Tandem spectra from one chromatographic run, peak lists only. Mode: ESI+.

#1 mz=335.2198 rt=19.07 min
335.220 (999), 95.086 (128), 81.070 (118), 317.211 (112), 303.195 (99), 62.982 (99), 109.101 (98), 317.154 (95), 121.101 (88), 271.207 (83), 123.117 (79), 135.117 (78), 133.102 (68), 147.117 (65)

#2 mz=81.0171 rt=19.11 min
81.017 (999), 65.994 (597), 63.007 (216), 64.014 (52), 64.986 (21), 79.054 (20), 61.011 (8)

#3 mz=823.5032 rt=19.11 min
823.503 (999), 751.483 (983), 679.461 (225), 385.221 (12), 443.263 (11), 403.232 (10), 343.131 (10)

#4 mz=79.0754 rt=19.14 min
63.998 (999), 61.011 (345), 62.019 (85), 62.990 (36)

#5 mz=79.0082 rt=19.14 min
63.998 (999), 61.011 (343), 62.019 (86), 62.990 (36)

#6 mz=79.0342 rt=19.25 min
63.998 (999), 61.011 (345), 62.019 (82), 62.990 (35)

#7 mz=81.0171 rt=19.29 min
81.017 (999), 65.994 (596), 63.007 (210), 64.014 (50), 64.986 (21), 79.054 (18), 61.011 (9)

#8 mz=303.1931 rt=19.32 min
303.194 (999), 271.168 (111), 285.222 (110), 95.086 (107), 285.184 (101), 109.102 (96), 121.101 (92), 135.117 (78), 161.133 (67), 81.070 (67), 133.101 (67), 147.117 (65), 123.117 (65), 243.211 (63)

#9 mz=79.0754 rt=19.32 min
63.998 (999), 61.011 (348), 62.019 (83), 62.990 (36)

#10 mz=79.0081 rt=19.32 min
63.998 (999), 61.011 (344), 62.019 (82), 62.990 (34)

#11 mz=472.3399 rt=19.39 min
74.097 (999), 454.303 (44), 59.049 (40), 472.343 (25), 133.086 (23), 355.787 (23), 199.074 (22), 81.070 (22), 131.071 (21), 286.342 (20), 152.115 (20), 69.070 (19), 120.111 (18), 66.976 (17)

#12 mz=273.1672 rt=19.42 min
255.174 (999), 227.180 (27), 175.112 (23), 240.151 (13)

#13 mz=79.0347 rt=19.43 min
63.998 (999), 61.011 (342), 62.019 (83), 62.990 (35)

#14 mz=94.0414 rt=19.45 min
94.042 (999), 66.047 (177), 92.058 (20), 53.039 (20), 65.039 (17)

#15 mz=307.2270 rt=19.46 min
307.225 (999), 289.216 (254), 251.165 (222), 109.065 (205), 95.086 (204), 81.070 (179), 109.101 (152), 261.164 (144), 121.101 (134), 119.086 (112), 69.070 (110), 165.128 (108), 289.159 (106), 275.162 (105)

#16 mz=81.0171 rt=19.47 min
81.017 (999), 65.994 (601), 63.007 (221), 64.014 (52), 64.986 (22), 79.054 (19), 61.011 (9)

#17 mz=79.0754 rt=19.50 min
63.998 (999), 61.011 (343), 62.019 (85), 62.990 (37)

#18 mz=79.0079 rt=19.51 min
63.998 (999), 61.011 (346), 62.019 (85), 62.990 (36)

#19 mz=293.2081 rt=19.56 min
293.210 (999), 95.086 (210), 123.117 (160), 121.102 (156), 107.086 (151), 109.101 (143), 275.200 (131), 81.070 (129), 261.148 (124), 135.117 (114), 261.183 (108), 275.180 (104), 243.210 (97), 275.143 (89)

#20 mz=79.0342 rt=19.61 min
63.998 (999), 61.011 (343), 62.019 (83), 62.990 (36)

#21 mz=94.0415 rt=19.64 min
94.042 (999), 66.047 (166), 53.039 (27), 65.039 (24), 92.058 (16)

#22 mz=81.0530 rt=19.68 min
65.994 (999), 81.053 (494), 63.007 (351), 64.014 (85), 64.986 (33), 79.054 (26), 61.011 (15)

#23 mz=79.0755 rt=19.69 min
63.998 (999), 61.011 (347), 62.019 (82), 62.990 (37)

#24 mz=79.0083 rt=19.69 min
63.998 (999), 61.011 (340), 62.019 (84), 62.990 (35)

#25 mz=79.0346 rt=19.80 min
63.998 (999), 61.011 (343), 62.019 (84), 62.990 (37)

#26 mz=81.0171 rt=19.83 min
81.017 (999), 65.994 (619), 63.007 (220), 64.014 (55), 64.986 (22), 79.054 (15), 61.011 (9)

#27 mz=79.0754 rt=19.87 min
63.998 (999), 61.011 (336), 62.019 (80), 62.990 (36)

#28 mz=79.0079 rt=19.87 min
63.998 (999), 61.011 (328), 62.019 (82), 62.990 (34)

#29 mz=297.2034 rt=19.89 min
297.204 (999), 95.086 (50), 269.190 (47), 279.175 (43), 123.117 (36), 81.070 (35), 109.102 (33), 279.211 (31), 251.180 (30), 83.086 (27), 173.133 (25), 135.118 (23), 107.086 (23), 209.133 (22)

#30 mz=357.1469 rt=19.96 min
357.148 (999), 62.982 (12), 339.194 (12), 325.216 (11), 325.178 (11), 107.086 (10), 123.117 (9), 109.101 (9), 95.086 (8), 135.117 (8), 133.101 (8), 339.233 (8), 81.070 (7), 147.117 (7)

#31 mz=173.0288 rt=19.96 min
159.013 (999), 173.029 (268), 144.998 (98), 130.982 (86), 156.998 (54), 131.086 (49), 116.966 (49), 145.102 (32), 155.071 (27), 111.044 (20), 141.002 (12), 129.055 (10)

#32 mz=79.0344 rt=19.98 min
63.998 (999), 61.011 (337), 62.019 (84), 62.990 (36)

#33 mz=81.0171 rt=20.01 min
81.017 (999), 65.994 (616), 63.007 (224), 64.014 (52), 64.986 (22), 79.054 (16), 61.011 (9)

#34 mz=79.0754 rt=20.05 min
63.998 (999), 61.011 (339), 62.019 (83), 62.990 (36)

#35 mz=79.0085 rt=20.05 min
63.998 (999), 61.011 (334), 62.019 (83), 62.990 (37)

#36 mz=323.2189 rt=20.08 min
323.220 (999), 291.158 (110), 305.189 (87), 309.149 (80), 95.086 (78), 109.101 (69), 277.144 (65), 291.193 (63), 83.086 (62), 291.140 (55), 62.982 (55), 295.153 (49), 161.133 (48), 123.117 (46)

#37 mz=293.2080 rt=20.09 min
293.210 (999), 95.086 (250), 275.143 (181), 81.070 (159), 109.102 (141), 151.112 (128), 135.117 (127), 275.163 (127), 275.201 (123), 121.102 (119), 69.070 (107), 133.102 (107), 57.070 (104), 62.982 (97)

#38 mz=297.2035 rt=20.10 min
297.204 (999), 95.086 (118), 137.133 (112), 81.070 (94), 123.117 (83), 83.086 (79), 279.174 (76), 109.101 (75), 247.243 (72), 208.832 (68), 149.132 (64), 121.101 (62), 279.211 (55), 69.070 (50)

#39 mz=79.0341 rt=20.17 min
63.998 (999), 61.011 (346), 62.019 (82), 62.990 (37)

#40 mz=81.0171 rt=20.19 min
81.017 (999), 65.994 (601), 63.007 (211), 64.014 (49), 64.986 (19), 79.054 (11), 61.011 (8)

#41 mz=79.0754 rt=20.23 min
63.998 (999), 61.011 (340), 62.019 (81), 62.990 (35)

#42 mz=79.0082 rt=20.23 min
63.998 (999), 61.011 (347), 62.019 (81), 62.990 (35)

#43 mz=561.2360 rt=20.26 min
561.237 (999), 525.351 (173), 357.147 (38), 525.854 (19), 449.110 (12), 155.068 (8), 89.060 (7), 127.037 (6), 243.121 (6), 524.845 (5), 171.063 (5)

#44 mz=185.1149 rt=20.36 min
185.115 (999), 157.102 (163), 139.042 (95), 129.018 (91), 143.086 (89), 170.109 (85), 62.044 (47), 71.016 (44)

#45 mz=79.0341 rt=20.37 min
63.998 (999), 61.011 (336), 62.019 (83), 62.990 (36)

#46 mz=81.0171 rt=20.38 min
81.017 (999), 65.994 (610), 63.007 (222), 64.014 (47), 64.986 (19), 79.054 (12), 61.011 (9)

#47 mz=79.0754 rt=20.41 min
63.998 (999), 61.011 (353), 62.019 (81), 62.990 (35)

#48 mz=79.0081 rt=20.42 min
63.998 (999), 61.011 (336), 62.019 (84), 62.990 (35)

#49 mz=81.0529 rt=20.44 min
65.994 (999), 81.053 (619), 63.007 (366), 64.014 (84), 64.986 (35), 79.054 (20), 61.011 (13)

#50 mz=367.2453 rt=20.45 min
367.246 (999), 197.060 (77), 207.197 (67), 95.086 (37), 62.982 (22), 349.214 (20), 76.072 (15), 119.981 (14), 87.060 (14), 63.984 (12)

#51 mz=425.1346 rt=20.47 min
357.148 (999), 365.194 (463), 281.136 (165), 327.141 (38), 309.132 (38), 207.064 (32), 369.152 (27), 89.060 (23), 133.087 (17), 375.158 (17), 90.977 (13), 383.204 (12), 95.086 (12)

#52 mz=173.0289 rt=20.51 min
159.013 (999), 173.029 (268), 144.998 (108), 130.982 (95), 116.966 (57), 156.998 (56), 131.086 (40), 111.044 (22), 155.071 (18), 141.003 (18), 145.102 (18), 154.982 (16), 171.014 (12)

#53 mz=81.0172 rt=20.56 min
81.017 (999), 65.994 (607), 63.007 (216), 64.015 (51), 64.986 (21), 79.054 (13), 61.011 (10)

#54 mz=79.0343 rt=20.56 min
63.998 (999), 61.011 (343), 62.019 (86), 62.990 (37)

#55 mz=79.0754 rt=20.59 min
63.998 (999), 61.011 (341), 62.019 (84), 62.990 (37)

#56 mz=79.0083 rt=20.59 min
63.998 (999), 61.011 (340), 62.019 (85), 62.990 (37)

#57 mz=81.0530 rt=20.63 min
65.994 (999), 81.053 (613), 63.007 (344), 64.014 (82), 64.986 (35), 79.054 (19), 61.011 (13)

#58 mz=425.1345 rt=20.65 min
357.147 (999), 365.194 (371), 281.136 (108), 309.131 (39), 207.063 (29), 89.060 (29), 369.152 (23), 327.141 (20), 383.204 (16), 133.086 (12), 375.159 (12)

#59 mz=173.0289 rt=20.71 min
159.013 (999), 173.029 (256), 144.998 (108), 130.982 (90), 156.998 (63), 116.966 (55), 131.086 (37), 155.071 (30), 111.044 (28), 145.101 (19), 154.982 (13), 126.987 (13), 101.060 (12), 141.002 (11)

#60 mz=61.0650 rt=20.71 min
61.065 (999), 61.011 (189), 61.040 (51), 61.087 (6)

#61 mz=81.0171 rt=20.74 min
81.017 (999), 65.994 (605), 63.007 (210), 64.014 (52), 64.986 (18), 61.011 (11), 79.054 (11)

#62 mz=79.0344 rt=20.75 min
63.998 (999), 61.011 (340), 62.019 (85), 62.990 (34)

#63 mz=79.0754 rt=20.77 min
63.998 (999), 61.011 (345), 62.019 (85), 62.990 (35)

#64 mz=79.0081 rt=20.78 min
63.998 (999), 61.011 (345), 62.019 (86), 62.990 (33)

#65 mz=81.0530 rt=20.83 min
65.994 (999), 81.053 (664), 63.007 (362), 64.014 (85), 64.986 (39), 79.054 (18), 61.011 (14)

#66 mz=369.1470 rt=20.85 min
369.148 (999), 327.079 (26), 209.826 (12), 324.327 (9), 133.904 (9), 95.086 (9), 237.237 (8), 130.858 (8), 109.036 (8)

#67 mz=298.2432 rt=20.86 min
298.244 (999), 163.044 (14), 102.996 (13), 168.926 (13)

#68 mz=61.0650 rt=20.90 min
61.065 (999), 61.011 (211), 61.040 (47), 61.087 (6)

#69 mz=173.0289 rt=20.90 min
159.013 (999), 173.029 (277), 144.998 (101), 130.982 (80), 156.998 (56), 116.966 (53), 111.044 (22), 155.071 (22), 141.003 (15), 145.101 (14), 131.086 (14), 171.013 (13), 129.055 (11)

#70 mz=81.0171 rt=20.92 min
81.017 (999), 65.994 (626), 63.007 (225), 64.014 (49), 64.986 (21), 79.054 (14), 61.011 (9)

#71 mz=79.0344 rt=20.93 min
63.998 (999), 61.011 (340), 62.019 (82), 62.990 (38)

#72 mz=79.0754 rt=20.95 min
63.998 (999), 61.011 (341), 62.019 (84), 62.990 (36)

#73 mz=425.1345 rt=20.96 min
357.147 (999), 365.194 (419), 322.311 (152), 281.136 (124), 309.131 (32), 207.063 (22), 375.157 (17), 369.152 (17), 383.204 (16), 327.141 (15), 90.977 (11), 62.982 (11)

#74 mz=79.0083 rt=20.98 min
63.998 (999), 61.011 (342), 62.019 (81), 62.990 (37)

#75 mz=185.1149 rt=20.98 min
185.115 (999), 139.043 (81), 157.101 (68), 86.057 (49), 81.113 (47), 143.085 (46), 161.973 (46), 103.094 (44), 76.039 (39)

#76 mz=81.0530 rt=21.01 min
65.994 (999), 81.053 (601), 63.007 (354), 64.014 (79), 64.986 (33), 79.054 (15), 61.011 (14)

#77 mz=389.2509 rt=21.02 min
389.251 (999), 357.148 (227), 62.982 (9), 311.095 (8), 181.092 (7), 153.198 (6), 158.135 (6), 111.149 (6)

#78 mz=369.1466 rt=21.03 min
369.148 (999), 327.078 (22), 208.965 (20), 142.939 (11), 62.982 (10), 109.101 (10), 71.086 (9), 95.086 (9), 351.008 (8), 150.042 (8), 301.213 (8), 115.100 (7), 178.089 (7), 104.867 (7)

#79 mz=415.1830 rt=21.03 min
347.196 (999), 357.147 (162), 89.060 (144), 80.948 (40), 415.186 (35), 133.086 (35), 62.982 (22), 383.126 (22), 222.124 (20), 95.086 (19), 236.016 (18), 288.817 (17), 50.949 (16)

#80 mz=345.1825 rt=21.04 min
345.186 (999), 273.168 (189), 313.178 (18), 62.982 (15), 327.196 (13), 226.091 (13), 176.874 (12), 98.860 (12), 75.067 (11), 168.886 (11)

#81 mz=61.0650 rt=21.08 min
61.065 (999), 61.011 (168), 61.040 (43), 61.087 (8)

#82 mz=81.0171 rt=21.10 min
81.017 (999), 65.994 (612), 63.007 (217), 64.014 (50), 64.986 (22), 79.054 (11), 61.011 (9)

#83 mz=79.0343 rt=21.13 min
63.998 (999), 61.011 (345), 62.019 (82), 62.990 (36)

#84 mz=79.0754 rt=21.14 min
63.998 (999), 61.011 (345), 62.019 (85), 62.990 (36)

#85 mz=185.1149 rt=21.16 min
185.115 (999), 139.042 (110), 129.019 (52), 157.102 (51), 180.002 (50), 176.057 (49), 150.893 (47)

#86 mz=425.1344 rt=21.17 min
357.147 (999), 365.194 (404), 281.136 (131), 309.130 (41), 322.310 (31), 207.063 (28), 393.238 (27), 369.153 (25), 327.141 (14), 90.977 (14), 383.204 (12)

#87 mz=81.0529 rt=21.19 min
65.994 (999), 81.053 (788), 63.007 (354), 64.014 (78), 64.986 (34), 61.011 (15), 79.054 (15)

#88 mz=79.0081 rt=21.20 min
63.998 (999), 61.011 (335), 62.019 (84), 62.990 (35)

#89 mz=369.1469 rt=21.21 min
369.148 (999), 327.078 (31), 207.900 (29), 324.327 (11), 360.831 (9), 62.982 (9), 203.249 (8), 68.928 (8)

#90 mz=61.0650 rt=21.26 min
61.065 (999), 61.011 (215), 61.084 (136), 61.040 (45)

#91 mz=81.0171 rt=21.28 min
81.017 (999), 65.994 (607), 63.007 (214), 64.014 (53), 64.986 (20), 61.011 (9), 79.054 (8)

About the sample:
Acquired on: Q Exactive HF
Preparation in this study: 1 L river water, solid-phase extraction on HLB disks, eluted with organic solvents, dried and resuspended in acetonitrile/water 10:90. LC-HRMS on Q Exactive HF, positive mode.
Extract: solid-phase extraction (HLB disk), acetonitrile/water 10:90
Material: river surface water
Setting: river, Luxembourg monitoring
Method: LC-HRMS Q Exactive HF, positive mode
Title: Occurrence and Distribution of Pharmaceuticals and their Transformation Products in Luxembourgish Surface
Tags: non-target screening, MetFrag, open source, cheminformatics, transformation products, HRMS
